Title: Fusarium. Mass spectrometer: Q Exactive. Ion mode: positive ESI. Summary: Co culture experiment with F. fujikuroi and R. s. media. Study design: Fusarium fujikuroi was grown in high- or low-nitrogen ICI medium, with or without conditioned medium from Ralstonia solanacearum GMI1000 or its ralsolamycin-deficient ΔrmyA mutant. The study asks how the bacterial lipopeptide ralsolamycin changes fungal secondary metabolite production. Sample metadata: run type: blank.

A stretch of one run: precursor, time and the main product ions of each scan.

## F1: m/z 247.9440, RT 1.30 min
224.928 <100>
226.928 <29>
207.008 <13>
223.920 <9>
244.938 <8>
208.955 <6>
223.931 <6>
206.917 <6>
225.933 <5>
242.938 <3>
222.972 <3>
247.940 <3>
184.970 <3>
225.018 <3>
166.029 <3>
84.961 <3>
222.935 <2>
226.966 <2>

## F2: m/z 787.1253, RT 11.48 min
405.058 <100>
406.062 <23>
184.074 <14>
407.063 <2>

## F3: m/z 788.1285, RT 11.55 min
405.058 <100>
406.061 <26>
184.074 <21>
407.064 <4>
